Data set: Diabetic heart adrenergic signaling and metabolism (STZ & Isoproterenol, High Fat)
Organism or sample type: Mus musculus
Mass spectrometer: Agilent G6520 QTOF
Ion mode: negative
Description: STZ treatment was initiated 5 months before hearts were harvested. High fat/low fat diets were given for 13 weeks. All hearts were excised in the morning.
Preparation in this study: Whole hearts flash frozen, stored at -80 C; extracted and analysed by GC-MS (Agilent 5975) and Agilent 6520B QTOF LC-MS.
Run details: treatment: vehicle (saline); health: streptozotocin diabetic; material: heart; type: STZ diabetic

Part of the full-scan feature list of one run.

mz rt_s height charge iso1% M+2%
940.017 549 6.1e3 1 31 37
543.001 550 3.6e4 1 14 22
166.012 550 2.4e4 - - -
815.006 550 1.3e4 1 24 33
911.541 550 6.8e3 1 36 -
417.989 551 3.9e4 1 11 15
836.988 551 7.8e3 1 20 35
564.982 552 2.7e4 1 15 22
176.033 552 5.0e3 - - -
711.975 553 1.1e4 1 19 30
699.458 553 5.0e3 - - -
858.969 554 6.5e3 1 22 30
314.031 555 7.7e3 - - -
586.037 555 6.8e3 1 21 18
439.043 556 2.0e4 1 14 13
151.997 557 7.8e3 - - -
475.947 557 5.5e3 - - -
292.050 558 7.0e4 1 11 7
196.022 558 2.1e4 1 8 6
497.001 558 6.1e3 - - -
460.097 559 1.6e4 1 17 9
181.960 559 1.3e4 - - -
607.090 559 5.0e3 - - -
131.078 560 2.5e4 - - -
178.012 560 2.0e4 1 9 6
183.957 560 5.3e3 - - -
628.154 560 5.2e3 - - -
109.036 561 7.9e3 1 8 -
174.082 562 1.6e4 - - -
350.007 562 1.1e4 - - -
518.054 562 7.3e3 - - -
145.057 563 5.3e5 1 6 1
128.032 563 2.2e4 - - -
342.130 563 6.5e3 - - -
127.046 564 6.2e4 - - -
313.104 565 8.5e4 1 14 2
227.057 565 1.4e4 1 16 -
371.061 565 1.3e4 1 17 40
481.151 565 1.2e4 - - -
503.133 566 5.5e3 - - -
203.014 567 3.6e4 - - -
539.113 567 6.7e3 - - -
335.085 568 1.7e4 - - -
205.010 568 1.2e4 - - -
167.038 569 7.0e4 1 7 -
357.067 569 7.8e3 1 17 -
249.038 569 5.0e3 - - -
224.995 572 8.7e3 1 9 33
207.033 574 1.0e4 1 10 -
124.993 575 1.1e4 - - -
568.254 580 1.6e4 1 33 -
59.012 581 5.8e3 - - -
141.011 588 1.7e4 - - -
246.890 591 5.4e3 - - -
122.963 592 9.3e3 - - -
104.031 592 5.4e3 - - -
228.924 592 4.9e3 - - -
188.932 594 1.2e4 - - -
325.097 606 7.8e3 1 16 -
131.041 609 7.6e3 - - -
154.056 616 2.8e4 1 10 -
235.031 620 5.9e3 - - -
885.527 623 1.2e5 1 51 -
775.527 623 6.6e3 1 43 15
92.924 624 7.8e3 - - -
887.533 627 1.9e4 - - -
870.540 627 5.5e3 1 44 -
699.457 628 1.3e4 1 49 46
268.792 628 9.0e3 - - -
232.111 628 8.1e3 1 12 -
266.795 628 5.2e3 - - -
943.483 630 5.1e3 - - -
94.921 630 5.1e3 - - -
145.048 631 2.0e4 1 9 -
300.030 631 1.7e4 1 12 -
868.540 631 1.1e4 1 56 -
283.060 631 8.8e3 1 13 -
270.789 631 6.0e3 - - -
395.089 631 4.9e3 1 18 -
983.543 633 1.1e4 1 55 21
188.932 639 7.2e3 - - -
193.000 640 5.2e3 - - -
114.020 644 2.1e4 - - -
108.986 644 8.0e3 1 4 -
171.021 644 6.9e3 - - -
89.021 644 6.1e3 - - -
187.036 645 1.1e6 1 7 -
186.039 645 2.8e5 - - -
1010.002 645 4.2e4 1 24 6
201.033 645 3.9e4 1 8 -
221.003 645 1.3e4 1 13 -
223.011 645 7.4e3 1 10 -
146.977 645 6.4e3 - - -
148.978 645 6.2e3 - - -
293.024 645 5.6e3 - - -
115.016 646 8.7e4 1 4 1
111.002 646 8.5e3 1 5 -
922.594 646 5.6e3 1 62 20
200.054 651 7.7e3 - - -
287.048 652 1.1e4 1 16 6
189.034 654 3.6e4 1 10 2
129.014 654 7.1e3 - - -
174.010 654 4.9e3 - - -
965.976 656 6.1e3 1 32 -
122.962 657 6.3e3 - - -
438.161 661 9.5e3 1 24 10
322.068 662 3.0e4 1 18 7
226.081 662 1.2e4 1 12 -
316.111 662 1.0e4 1 17 -
452.164 662 7.8e3 1 41 11
548.162 662 6.8e3 - - -
244.091 662 6.4e3 - - -
278.051 662 5.2e3 - - -
218.096 663 6.3e5 1 10 2
445.187 663 3.9e4 1 22 5
146.076 663 3.8e4 1 8 1
549.160 663 1.3e4 1 34 10
276.053 663 1.3e4 - - -
437.198 663 1.3e4 - - -
88.037 663 1.1e4 - - -
240.077 663 1.1e4 1 15 -
254.071 663 1.0e4 1 11 38
444.190 663 9.4e3 - - -
321.071 663 6.9e3 - - -
300.096 663 5.2e3 - - -
243.056 668 1.1e4 - - -
309.103 669 7.1e4 1 14 7
150.011 673 6.6e3 1 10 -
128.030 674 7.9e4 1 6 1
894.572 688 5.4e3 - - -
173.097 690 1.5e4 - - -
217.075 693 1.5e4 - - -
103.036 693 4.9e3 1 9 -
892.583 700 1.0e4 - - -
893.587 704 6.2e3 - - -
762.488 706 6.9e3 - - -
108.016 710 1.2e4 1 8 -
173.001 710 6.8e3 1 8 -
151.020 711 2.2e5 1 7 1
225.091 712 9.1e3 1 16 -
835.510 713 5.3e3 1 36 -
834.507 717 1.0e4 - - -
135.025 735 6.2e4 1 6 1
279.045 735 8.5e3 1 12 -
203.096 736 5.8e3 1 15 -
245.035 746 2.1e4 1 9 8
166.012 754 1.3e4 1 8 6
179.049 754 5.5e3 1 10 -
286.051 755 4.7e4 1 11 7
195.044 757 5.2e3 1 10 -
145.092 758 9.9e3 1 11 -
59.012 768 9.5e3 - - -
220.880 771 9.0e3 - - -
236.853 781 1.1e4 - - -
154.914 787 5.6e3 - - -
324.084 800 1.5e4 1 17 4
167.015 829 3.7e4 1 8 -
169.980 838 3.3e4 1 6 10
154.006 839 1.6e4 1 6 -
362.951 839 7.6e3 - - -
378.925 839 7.2e3 1 16 25
324.995 839 5.9e3 - - -
88.037 839 5.5e3 - - -
132.025 840 2.6e5 1 5 1
303.014 840 3.3e4 1 10 10
114.999 840 1.7e4 1 6 2
287.040 840 1.6e4 1 13 -
340.970 840 7.9e3 1 11 18
114.015 840 6.3e3 - - -
317.029 843 2.8e4 1 12 11
301.056 843 1.3e4 1 12 -
354.986 843 9.7e3 1 14 18
376.965 843 7.3e3 - - -
339.010 843 7.1e3 1 12 -
146.040 846 4.1e5 1 6 1
102.052 846 4.5e4 1 9 1
353.026 846 1.3e4 1 14 -
128.030 847 5.7e4 1 7 -
183.995 847 4.5e4 1 7 9
331.045 847 3.8e4 1 12 9
168.021 847 2.1e4 1 7 -
368.999 847 1.8e4 1 12 17
315.071 847 1.7e4 1 13 -
390.981 847 1.2e4 1 12 -
406.955 847 9.7e3 1 14 29
241.952 850 5.0e3 1 8 37
257.926 850 4.9e3 - - -
236.853 859 5.7e3 - - -
220.879 860 5.9e3 - - -
445.041 925 1.6e4 1 16 4
344.022 941 5.0e3 - - -
307.070 943 5.8e3 - - -
306.067 946 4.2e4 - - -
140.006 978 1.3e4 1 9 -
425.068 1093 1.4e4 1 19 12
208.927 1096 5.0e3 - - -
232.916 1104 2.1e4 - - -
318.067 1106 1.9e4 1 17 8
154.941 1113 6.1e3 - - -
224.016 1115 3.3e4 1 9 -
124.003 1115 1.3e4 1 5 -
286.903 1116 8.0e3 - - -
188.050 1121 6.8e3 - - -
613.124 1125 8.2e3 1 25 -
174.035 1128 4.0e4 - - -
130.046 1128 8.3e3 - - -
606.058 1131 2.5e4 1 21 6
204.043 1132 7.6e3 - - -
399.087 1135 1.1e4 1 16 10
147.024 1136 1.5e4 - - -
129.015 1136 5.3e3 - - -
187.091 1140 6.0e3 1 14 -
300.040 1141 5.8e3 1 10 -
71.011 1142 1.5e4 - - -
133.009 1143 1.7e5 1 5 -
114.999 1143 6.4e4 1 5 2
275.013 1143 4.7e4 1 10 4
137.022 1143 1.5e4 - - -
135.024 1143 1.4e4 - - -
274.016 1143 1.2e4 - - -
279.026 1143 7.8e3 - - -
119.025 1143 7.5e3 - - -
236.980 1145 1.3e4 - - -
314.956 1147 7.1e3 - - -
147.024 1153 5.3e3 - - -
560.065 1155 3.9e4 1 19 5
231.016 1159 5.2e3 - - -
229.004 1160 1.2e5 1 6 -
459.018 1160 3.9e4 1 12 6
96.966 1160 3.1e4 - - -
138.974 1160 1.7e4 1 3 -
384.956 1160 1.5e4 1 18 -
270.959 1160 1.1e4 1 13 -
306.980 1160 9.5e3 - - -
462.931 1161 5.1e3 1 23 -
300.040 1163 6.5e3 1 11 -
401.014 1164 1.6e4 1 11 -
171.000 1165 5.9e4 1 4 -
326.952 1165 1.2e4 1 15 13
343.010 1165 5.3e3 - - -
784.130 1168 3.8e4 1 33 9
265.034 1169 1.3e4 - - -
289.024 1170 1.5e4 1 9 5
357.079 1171 2.2e4 1 16 8
259.014 1172 1.7e4 1 9 -
210.994 1172 9.4e3 1 7 -
382.089 1177 7.9e4 1 18 3
266.931 1179 1.1e4 - - -
110.981 1179 5.6e3 - - -
709.092 1183 6.4e3 1 29 23
304.052 1185 7.0e3 - - -
611.129 1186 2.1e5 1 25 14
633.109 1186 2.3e4 1 29 20
323.019 1186 2.2e4 1 12 5
305.059 1186 1.7e4 2 23 -
306.065 1186 1.2e4 1 13 7
649.082 1186 1.0e4 1 29 20
288.938 1190 7.4e3 1 13 12
172.951 1195 9.7e3 - - -
232.917 1198 2.2e4 - - -
286.902 1199 8.4e3 1 15 -
501.996 1207 1.3e4 1 25 -
368.026 1207 1.2e4 1 13 -
404.003 1207 5.7e3 1 19 -
346.046 1208 3.4e5 1 12 2
361.064 1208 3.3e4 - - -
693.100 1208 2.7e4 1 28 7
424.020 1208 1.3e4 1 19 -
406.006 1208 6.6e3 - - -
708.118 1208 5.7e3 1 19 -
715.081 1208 5.4e3 1 30 -
134.042 1208 5.1e3 - - -
444.019 1210 3.6e4 1 14 -
466.001 1210 9.6e3 1 19 -
503.985 1210 6.4e3 1 25 -
112.933 1214 3.4e4 - - -
194.938 1216 4.9e3 - - -
176.930 1219 1.0e4 - - -
216.921 1220 1.5e4 - - -
236.895 1221 1.7e4 - - -
198.911 1221 9.0e3 - - -
334.868 1221 6.3e3 1 8 -
254.905 1222 9.4e3 - - -
174.940 1224 1.2e4 - - -
314.878 1232 9.4e3 - - -
296.862 1234 7.4e3 1 13 -
294.872 1252 7.1e3 - - -
234.906 1254 1.6e4 - - -
252.915 1254 5.8e3 - - -
312.881 1255 1.0e4 1 17 -
232.916 1276 2.3e4 - - -
286.903 1282 7.9e3 - - -
208.927 1283 4.9e3 - - -
362.040 1290 4.6e4 1 14 3
194.899 1290 2.5e4 - - -
272.874 1290 1.4e4 1 23 16
176.889 1290 5.8e3 - - -
134.889 1290 5.8e3 - - -
710.078 1293 8.5e3 1 27 7
349.034 1296 1.5e4 1 13 -
445.001 1296 6.0e3 1 16 -
696.072 1297 2.5e4 - - -
718.053 1297 5.5e3 - - -
425.005 1298 2.5e4 - - -
347.030 1299 6.6e5 1 12 -
369.011 1299 3.9e4 1 14 3
1043.108 1299 8.5e3 1 42 -
1065.089 1299 5.3e3 1 40 -
695.069 1300 9.8e4 - - -
717.050 1300 2.0e4 - - -
384.983 1300 1.3e4 - - -
733.023 1300 6.7e3 1 28 13
404.987 1300 6.6e3 - - -
210.994 1300 6.2e3 - - -
502.981 1301 2.3e4 1 23 -
406.992 1301 1.5e4 1 20 8
135.026 1301 8.3e3 1 11 -
697.073 1301 6.6e3 1 21 -
562.946 1301 5.7e3 1 31 22
426.007 1301 5.0e3 - - -
580.956 1303 5.9e3 - - -
446.954 1311 2.4e4 1 23 9
350.851 1312 6.2e3 - - -
194.899 1313 5.2e4 - - -
272.875 1313 2.6e4 - - -
134.890 1313 1.5e4 - - -
176.889 1313 1.1e4 - - -
195.899 1313 9.0e3 - - -
116.924 1313 8.4e3 - - -
273.875 1313 6.5e3 - - -
136.887 1313 5.6e3 - - -
289.059 1323 6.3e4 1 12 3
271.049 1323 5.5e4 1 12 -
405.062 1324 1.2e4 1 14 -
336.008 1325 1.1e4 - - -
588.130 1325 6.5e3 1 26 -
662.141 1326 2.8e4 1 25 15
358.026 1326 1.8e4 1 16 6
330.566 1326 8.9e3 2 28 -
298.061 1327 2.3e5 1 10 2
597.131 1327 1.2e4 1 24 -
320.043 1327 8.8e3 1 12 -
436.003 1327 7.6e3 1 27 12
205.029 1343 9.8e3 1 8 -
197.033 1348 4.4e4 - - -
191.013 1349 2.3e4 1 7 -
378.981 1349 1.7e4 1 16 11
116.021 1349 1.0e4 - - -
301.005 1349 9.1e3 1 9 -
372.960 1349 7.3e3 1 24 10
377.983 1349 5.0e3 - - -
426.010 1454 5.0e4 1 14 3
447.991 1455 6.6e3 1 18 -
292.883 1492 5.3e3 - - -
308.499 1493 5.9e3 2 31 -
462.054 1494 3.1e4 1 19 4
230.523 1494 1.4e4 2 19 -
154.942 1541 1.1e4 - - -
172.952 1565 1.6e4 - - -
336.889 1572 6.5e3 - - -
258.913 1575 7.3e3 - - -
426.010 1588 2.3e4 1 14 4
232.917 1597 2.4e4 - - -
286.903 1603 8.0e3 - - -
208.928 1606 5.6e3 - - -
635.301 1609 6.1e3 1 41 -
325.024 1610 8.5e3 1 20 44
289.048 1610 6.8e3 1 26 15
211.072 1611 3.2e4 1 18 7
93.031 1611 2.3e4 1 7 -
59.012 1611 1.0e4 - - -
271.092 1612 9.4e3 1 25 -
591.274 1615 9.4e3 1 35 -
248.965 1617 5.3e3 - - -
637.313 1620 1.1e4 1 40 16
285.090 1623 1.4e4 1 21 12
617.288 1626 9.8e3 1 39 -
593.288 1627 5.2e3 1 36 21
643.302 1628 1.1e4 1 34 16
619.302 1631 4.3e4 1 33 -
265.140 1632 1.1e4 1 15 8
519.096 1634 9.8e3 1 39 55
421.215 1638 1.3e4 1 25 -
465.117 1638 1.1e4 1 40 -
279.224 1639 2.9e4 1 19 -
293.171 1640 4.9e3 1 19 -
325.175 1641 5.4e3 1 20 -
465.135 1644 6.1e3 - - -
595.302 1644 5.4e3 1 32 -
405.145 1645 6.8e4 1 32 13
255.225 1645 2.8e4 1 17 3
441.120 1646 8.1e4 1 34 46
281.240 1647 1.3e4 - - -
621.317 1648 2.4e4 1 34 13
923.482 1652 5.0e3 1 58 -
885.527 1660 5.0e4 - - -
283.255 1660 1.2e4 1 23 -
515.137 1667 7.2e3 1 44 53
886.530 1668 2.6e4 - - -
713.167 1672 5.3e3 1 52 60
